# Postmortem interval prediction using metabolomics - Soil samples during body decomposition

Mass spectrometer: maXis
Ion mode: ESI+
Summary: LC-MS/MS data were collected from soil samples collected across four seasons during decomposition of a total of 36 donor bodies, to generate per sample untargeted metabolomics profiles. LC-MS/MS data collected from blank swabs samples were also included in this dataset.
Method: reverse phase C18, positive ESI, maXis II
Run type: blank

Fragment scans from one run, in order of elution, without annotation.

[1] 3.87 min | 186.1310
ProductMz = 84.9594,89.0450,101.0283,121.0707,123.1165,127.0682,145.1035,151.0792,161.0936,163.0823,163.1138,164.1146,167.0713,169.0915,181.0908,181.1179,182.1241,186.1333
intensity = 0.10,0.11,0.06,0.10,0.09,0.10,0.09,0.12,0.10,0.10,1.00,0.08,0.07,0.07,0.05,0.12,0.09,0.95

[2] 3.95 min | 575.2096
ProductMz = 233.0694,261.0698,261.1109,262.1196,262.1720,337.1038,338.1062,365.1339,366.1382,367.1348,367.2654,409.0791
intensity = 0.06,0.10,0.39,0.04,0.03,0.55,0.11,1.00,0.25,0.06,0.04,0.03

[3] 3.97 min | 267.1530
ProductMz = 95.0829,146.1239,147.0751,186.0598,197.0126,210.1197,247.0500,249.1309,255.0537,265.1543,267.1526
intensity = 0.14,0.11,0.08,0.09,0.09,0.14,0.10,0.14,0.12,0.08,1.00

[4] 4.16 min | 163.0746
ProductMz = 104.9858,105.0300
intensity = 0.30,1.00

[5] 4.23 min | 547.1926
ProductMz = 233.0738,234.0780,337.1056,338.1024,339.1049
intensity = 0.15,0.05,1.00,0.20,0.04

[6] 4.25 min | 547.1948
ProductMz = 233.0788,337.1043,338.1019,365.1240
intensity = 0.17,1.00,0.15,0.03

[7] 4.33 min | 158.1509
ProductMz = 102.0606,102.0882,141.0849,141.9576,158.1541
intensity = 0.10,0.09,0.09,0.07,1.00

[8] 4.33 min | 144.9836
ProductMz = 121.9667,144.9808
intensity = 0.83,1.00

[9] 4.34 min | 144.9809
ProductMz = 121.9368,121.9658,122.0191,144.9846
intensity = 0.13,0.21,0.11,1.00

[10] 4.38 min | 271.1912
ProductMz = 211.1920,229.2079,232.0946,236.9232,265.0590,271.1893
intensity = 0.09,0.05,0.08,0.15,0.06,1.00

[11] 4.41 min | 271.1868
ProductMz = 105.0120,194.9953,219.0131,235.1302,236.2030,237.0869,247.2076,251.1812,252.1633,255.0815,259.0550,265.0324,271.1882
intensity = 0.04,0.02,0.03,0.02,0.04,0.05,0.03,0.04,0.03,0.01,0.04,0.04,1.00

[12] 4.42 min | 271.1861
ProductMz = 217.1986,237.1407,255.1384,255.2307,269.1355,271.1883
intensity = 0.07,0.05,0.06,0.05,0.05,1.00

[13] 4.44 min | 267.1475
ProductMz = 86.0608,105.0369,228.0660,249.0721,249.1399,251.1683,251.3084,261.0511
intensity = 0.61,0.59,1.00,0.14,0.85,0.60,0.52,0.44

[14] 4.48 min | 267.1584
ProductMz = 149.0505,165.0031,167.0930,209.0616,233.1426,233.1976,243.0940,243.9995,249.2060,263.0773
intensity = 1.00,0.77,0.69,0.70,0.69,0.43,0.50,0.36,0.88,0.88

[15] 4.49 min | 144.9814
ProductMz = 121.9656,122.0037,122.9687,123.9632
intensity = 1.00,0.06,0.15,0.30

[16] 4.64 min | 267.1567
ProductMz = 200.9600,209.1106,222.8221,222.9500,224.9496,227.8114,233.0962,249.1398,249.1668,252.1032,265.2532,267.1544
intensity = 0.15,0.10,0.12,0.05,0.07,0.12,0.20,0.13,0.11,0.10,0.21,1.00

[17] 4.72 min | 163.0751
ProductMz = 105.0186,105.0372,163.0778
intensity = 0.07,0.27,1.00

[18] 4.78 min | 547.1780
ProductMz = 233.0817,337.1042,338.1081,339.1192
intensity = 0.15,1.00,0.23,0.05

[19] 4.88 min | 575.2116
ProductMz = 243.0656,243.1004,244.0979,259.0748,261.0438,261.1072,262.1143,336.9653,337.0379,337.1038,338.0958,339.1132,365.1360,366.0418,366.0723,366.1339,367.0978,367.1371
intensity = 0.06,0.04,0.05,0.06,0.06,0.32,0.24,0.06,0.08,0.88,0.14,0.09,1.00,0.10,0.08,0.15,0.07,0.07

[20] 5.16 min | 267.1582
ProductMz = 149.0591,155.0800,167.0665,181.1122,181.9891,221.9577,249.1497,249.1842,264.1012,265.0023,267.1560
intensity = 0.15,0.12,0.16,0.15,0.17,0.16,0.13,0.17,0.08,0.15,1.00

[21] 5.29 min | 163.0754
ProductMz = 105.0303,163.0758
intensity = 0.14,1.00

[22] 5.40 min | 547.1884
ProductMz = 233.0783,337.1042,338.1058,339.1071
intensity = 0.12,1.00,0.24,0.03

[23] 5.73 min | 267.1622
ProductMz = 95.0852,162.1339,231.0673,247.0974,263.0613,265.2392,267.1594
intensity = 0.22,0.14,0.20,0.14,0.08,0.19,1.00

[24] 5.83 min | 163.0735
ProductMz = 105.0265,163.0744
intensity = 0.25,1.00

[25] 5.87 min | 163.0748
ProductMz = 105.0326
intensity = 1.00

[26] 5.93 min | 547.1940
ProductMz = 233.0740,337.1000,338.0328,338.1063,339.1062
intensity = 0.12,1.00,0.03,0.22,0.06

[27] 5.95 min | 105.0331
ProductMz = 105.0309,105.0616,105.4698
intensity = 1.00,0.17,0.05

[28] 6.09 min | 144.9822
ProductMz = 103.9571,121.8841,121.9075,121.9614,122.0202,123.9727,131.8833,144.9807
intensity = 0.11,0.21,0.11,0.39,0.12,0.11,0.07,1.00

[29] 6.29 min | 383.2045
ProductMz = 202.0577,253.0677,261.0851,273.1503,280.0480,327.1388,328.1329,331.1651,360.2179,381.0828,383.2006
intensity = 0.12,0.19,0.06,0.11,0.16,0.10,0.18,0.06,0.04,0.12,1.00

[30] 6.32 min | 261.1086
ProductMz = 191.1363,201.1162,261.1096
intensity = 0.02,0.07,1.00

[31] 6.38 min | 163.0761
ProductMz = 105.0344,163.0769
intensity = 0.17,1.00

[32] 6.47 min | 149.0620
ProductMz = 105.0326,149.0614
intensity = 0.18,1.00

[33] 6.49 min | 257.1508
ProductMz = 124.1195,163.0768,239.1073,255.1732,257.1496
intensity = 0.19,0.15,0.12,0.19,1.00

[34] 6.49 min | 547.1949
ProductMz = 200.9422,233.0785,337.0106,337.1053,338.1065,339.1091
intensity = 0.03,0.17,0.03,1.00,0.20,0.04

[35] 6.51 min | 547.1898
ProductMz = 233.0813,337.1006,338.0270,338.1046
intensity = 0.15,1.00,0.03,0.26

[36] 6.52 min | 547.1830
ProductMz = 233.0806,337.1023,337.2142,338.1028
intensity = 0.15,1.00,0.03,0.19

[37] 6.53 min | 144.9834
ProductMz = 103.9532,121.9421,121.9621,123.9621,126.0993,131.9571
intensity = 0.09,0.22,1.00,0.18,0.14,0.19

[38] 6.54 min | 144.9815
ProductMz = 121.9287,121.9701,122.9461,123.9538,131.9528,144.9788
intensity = 0.14,0.56,0.11,0.13,0.10,1.00

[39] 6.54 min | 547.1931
ProductMz = 233.0536,233.0778,281.0318,337.1035,338.0318,338.1100,339.1156,365.1345
intensity = 0.08,0.19,0.03,1.00,0.04,0.18,0.03,0.05

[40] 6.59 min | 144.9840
ProductMz = 103.9534,104.0132,121.9691,131.9438,131.9657,144.9805
intensity = 0.19,0.20,0.86,0.15,0.15,1.00

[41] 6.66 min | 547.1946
ProductMz = 233.0744,234.0889,261.1200,337.1006,338.0976,339.1136,365.0985
intensity = 0.13,0.06,0.04,1.00,0.22,0.06,0.05

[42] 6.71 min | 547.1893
ProductMz = 233.0793,337.1027,338.1046,339.1109
intensity = 0.16,1.00,0.11,0.06

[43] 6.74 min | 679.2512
ProductMz = 337.1060,338.1038,365.1322,366.1373
intensity = 0.47,0.10,1.00,0.20

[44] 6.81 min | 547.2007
ProductMz = 203.0667,233.0866,337.1044,338.1083
intensity = 0.03,0.15,1.00,0.15

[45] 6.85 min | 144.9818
ProductMz = 108.9634,121.9680,123.9533
intensity = 0.11,1.00,0.14

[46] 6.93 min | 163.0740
ProductMz = 105.0360,163.0744
intensity = 0.13,1.00

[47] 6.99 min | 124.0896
ProductMz = 123.0889,123.9624,124.0868
intensity = 0.14,0.10,1.00

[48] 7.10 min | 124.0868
ProductMz = 123.0671,123.0910,123.9664,124.0413,124.0862
intensity = 0.03,0.11,0.19,0.19,1.00

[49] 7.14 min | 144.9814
ProductMz = 103.9442,121.9667,131.9619,144.9786
intensity = 0.12,0.99,0.13,1.00

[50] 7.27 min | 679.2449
ProductMz = 243.0933,337.1035,338.1075,365.1369,366.1363
intensity = 0.03,0.37,0.08,1.00,0.20

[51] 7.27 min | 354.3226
ProductMz = 77.0004,98.1079,117.0610,194.1833,233.0627,243.2143,261.2021,267.1644,313.2859,314.2960,331.3017,331.9398,332.2735,332.3174,335.2034,336.2929,349.3007
intensity = 0.14,0.23,0.26,0.06,0.10,0.15,0.19,0.18,0.18,0.17,1.00,0.09,0.14,0.38,0.15,0.17,0.12

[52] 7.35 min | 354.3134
ProductMz = 85.0285,95.0210,99.0643,107.0415,117.0774,124.0901,131.0936,206.1617,210.1468,222.0395,230.1314,313.2945,313.3383,314.2976,331.3029,332.3129,348.1171,354.3143
intensity = 0.14,0.10,0.09,0.18,0.08,0.09,0.18,0.16,0.09,0.14,0.15,0.44,0.12,0.22,1.00,0.26,0.07,0.69

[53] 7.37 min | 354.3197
ProductMz = 85.0469,117.0977,123.0629,177.1246,193.1945,233.0695,234.0745,243.2067,275.2310,289.2566,313.2763,321.2357,326.9919,331.2925,332.2351,332.2962,351.8850,354.3157
intensity = 0.12,0.10,0.10,0.10,0.08,0.10,0.11,0.09,0.06,0.07,0.39,0.10,0.06,0.74,0.08,0.27,0.08,1.00

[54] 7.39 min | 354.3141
ProductMz = 99.0661,121.0688,145.1056,149.1034,183.0839,211.1671,222.0429,225.2522,275.2413,295.2841,313.2926,331.2994,332.2951,333.2936,335.2626,349.3039,352.2128,354.3113
intensity = 0.15,0.10,0.22,0.10,0.13,0.13,0.07,0.09,0.20,0.08,0.23,0.90,0.32,0.17,0.12,0.22,0.10,1.00

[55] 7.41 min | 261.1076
ProductMz = 245.1574
intensity = 1.00

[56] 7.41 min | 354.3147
ProductMz = 97.0437,99.0483,163.0197,163.1071,216.8859,222.0298,227.1779,233.0766,286.8485,313.3083,331.2780,331.2966,332.3066,333.3011,335.1672,349.3101,350.2700,354.3096
intensity = 0.14,0.16,0.18,0.14,0.13,0.17,0.12,0.10,0.11,0.23,0.47,0.39,0.16,0.19,0.14,0.14,0.11,1.00

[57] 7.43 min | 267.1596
ProductMz = 99.0311,123.0211,196.9955,207.1386,267.1604
intensity = 0.28,0.22,0.11,0.21,1.00

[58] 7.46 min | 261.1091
ProductMz = 162.0661,196.1367,259.0790
intensity = 0.65,1.00,0.66

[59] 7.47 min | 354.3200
ProductMz = 97.1083,129.0689,187.1308,237.1467,242.0304,253.2981,311.0566,313.2712,313.2994,314.2437,317.2083,331.2125,331.2985,332.2548,332.3019,334.3194,349.3182,352.2799
intensity = 0.14,0.14,0.10,0.14,0.07,0.11,0.10,0.13,0.13,0.12,0.09,0.10,1.00,0.08,0.30,0.14,0.11,0.09

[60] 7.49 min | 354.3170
ProductMz = 97.1237,117.0768,121.0702,127.0954,135.0569,143.1267,228.7544,233.0550,254.1462,261.2218,287.1484,313.2905,331.2988,332.2836,333.3064,352.2230
intensity = 0.07,0.18,0.13,0.20,0.22,0.19,0.11,0.14,0.13,0.15,0.29,0.49,1.00,0.26,0.25,0.11

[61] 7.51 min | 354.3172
ProductMz = 99.0646,149.0965,161.0951,227.1821,227.9380,258.2282,284.8526,313.2825,331.2070,331.3023,332.1620,332.2754,332.3042,333.3070,349.3149,350.2955,352.2229,354.3127
intensity = 0.59,0.12,0.15,0.15,0.19,0.13,0.13,0.26,0.20,1.00,0.15,0.37,0.42,0.14,0.34,0.18,0.23,0.72

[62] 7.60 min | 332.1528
ProductMz = 105.0299,149.0306,149.0581,150.0453,150.0709,212.0936,309.8817,315.0848,315.1320
intensity = 0.10,0.10,1.00,0.11,0.24,0.05,0.10,0.06,0.10

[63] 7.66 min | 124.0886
ProductMz = 95.0795,124.0882
intensity = 0.16,1.00

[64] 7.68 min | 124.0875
ProductMz = 123.0786,123.0961,123.9654,124.0372,124.0655,124.0875
intensity = 0.15,0.11,0.12,0.09,0.10,1.00

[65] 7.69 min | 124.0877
ProductMz = 123.0887,123.9680,124.0596,124.0894
intensity = 0.12,0.09,0.21,1.00

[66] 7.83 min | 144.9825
ProductMz = 103.9523,121.9069,121.9514,121.9687,131.9551,144.9808
intensity = 0.17,0.06,0.24,0.64,0.05,1.00

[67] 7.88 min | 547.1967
ProductMz = 233.0351,233.0813,336.9187,337.0323,337.1065,338.0081,338.1020,365.0892,520.4664
intensity = 0.03,0.19,0.04,0.08,1.00,0.03,0.27,0.04,0.03

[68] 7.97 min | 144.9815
ProductMz = 103.9439,121.9678,122.1666,144.9809
intensity = 0.06,1.00,0.05,0.70

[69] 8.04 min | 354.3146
ProductMz = 75.0142,111.0930,131.0918,163.0757,182.1498,227.1712,284.2451,295.2785,313.2941,314.2692,331.2972,332.3007,333.2426,336.3163,352.1222,352.2222,352.3656,354.3149
intensity = 0.11,0.08,0.08,0.08,0.06,0.06,0.07,0.12,0.18,0.06,0.46,0.22,0.07,0.07,0.07,0.07,0.07,1.00

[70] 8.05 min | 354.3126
ProductMz = 115.0629,127.0960,147.0842,147.1084,183.0579,191.1500,245.1922,251.2872,275.2492,313.2928,314.2608,331.2991,332.1075,332.2998,333.2723,333.2969,350.3204,354.3119
intensity = 0.15,0.10,0.13,0.14,0.18,0.10,0.13,0.15,0.11,0.28,0.16,1.00,0.09,0.33,0.13,0.08,0.13,0.99

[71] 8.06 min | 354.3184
ProductMz = 99.0652,118.0769,131.0931,147.0758,169.1288,233.0841,285.2688,313.3067,314.3035,331.2748,331.3056,332.2940,332.3163,349.2948,350.3039,352.2079,352.2291,354.3190
intensity = 0.18,0.12,0.22,0.14,0.11,0.11,0.12,0.16,0.12,0.15,1.00,0.10,0.13,0.11,0.11,0.13,0.11,0.73

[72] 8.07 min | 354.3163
ProductMz = 95.0184,111.0685,117.0651,131.0848,145.1060,147.0577,175.1132,286.2531,313.2499,313.2761,313.3023,314.2922,331.3012,332.2629,332.3033,333.2678,349.3138,354.3159
intensity = 0.08,0.10,0.08,0.15,0.06,0.07,0.08,0.06,0.09,0.15,0.18,0.06,1.00,0.10,0.13,0.10,0.15,0.82

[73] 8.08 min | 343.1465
ProductMz = 105.0333,163.0735,164.0797,341.0951,341.1765
intensity = 0.12,1.00,0.15,0.03,0.12

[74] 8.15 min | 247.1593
ProductMz = 89.0257,124.0621,124.0868,125.0725,189.1105,206.1410,207.1326,247.1594
intensity = 0.15,0.41,1.00,0.11,0.16,0.12,0.10,0.68
